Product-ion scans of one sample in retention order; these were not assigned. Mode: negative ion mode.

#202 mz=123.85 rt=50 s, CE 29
peak_mz | INTENSITY
:-: | :-:
61.81 | 100
79.73 | 72
123.78 | 12
79.07 | 11

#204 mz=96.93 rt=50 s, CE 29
peak_mz | INTENSITY
:-: | :-:
96.72 | 100
52.77 | 2
78.88 | 1

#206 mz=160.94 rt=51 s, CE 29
peak_mz | INTENSITY
:-: | :-:
116.82 | 100

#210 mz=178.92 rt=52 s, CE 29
peak_mz | INTENSITY
:-: | :-:
134.70 | 100
160.79 | 43
142.99 | 32
88.74 | 18
118.80 | 15
112.89 | 6
130.80 | 6
148.90 | 5
106.53 | 4
129.83 | 4
86.81 | 3
124.92 | 3
100.96 | 3

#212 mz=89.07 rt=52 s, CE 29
peak_mz | INTENSITY
:-: | :-:
88.86 | 100
87.92 | 12

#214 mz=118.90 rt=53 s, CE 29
peak_mz | INTENSITY
:-: | :-:
118.90 | 100
74.78 | 46
100.71 | 33
73.75 | 14
89.89 | 7
88.81 | 3
99.84 | 3
72.92 | 1
85.91 | 1

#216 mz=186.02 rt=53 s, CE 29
peak_mz | INTENSITY
:-: | :-:
167.05 | 100
167.95 | 72
124.94 | 50
123.84 | 44
165.92 | 37
147.98 | 37
146.94 | 36
91.84 | 22
140.94 | 18
92.76 | 17
115.77 | 15
122.90 | 14
90.68 | 13
134.73 | 12
121.84 | 12
168.95 | 12
142.02 | 11
145.97 | 10

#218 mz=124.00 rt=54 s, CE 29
peak_mz | INTENSITY
:-: | :-:
61.64 | 100
79.65 | 70
79.04 | 12
123.89 | 9
104.91 | 3

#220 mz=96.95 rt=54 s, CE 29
peak_mz | INTENSITY
:-: | :-:
96.81 | 100
52.69 | 3

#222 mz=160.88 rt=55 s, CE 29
peak_mz | INTENSITY
:-: | :-:
116.71 | 100
130.89 | 3

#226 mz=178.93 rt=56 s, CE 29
peak_mz | INTENSITY
:-: | :-:
134.84 | 100
160.83 | 59
142.89 | 39
88.69 | 23
118.86 | 22
86.59 | 10
130.82 | 8
148.84 | 7
134.22 | 7
112.82 | 6
100.67 | 4
106.72 | 3
124.92 | 3
179.00 | 3
116.78 | 2
129.86 | 2
70.86 | 2
132.93 | 2

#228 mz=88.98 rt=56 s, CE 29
peak_mz | INTENSITY
:-: | :-:
88.74 | 100
60.98 | 1
76.00 | 1

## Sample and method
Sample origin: Nicotiana tabacum
Strain: White Burley
Method: LC-MS negative ion mode, Thermo LTQ
Material: leaf
Study: M-CMV infected Nicotiana tabacum
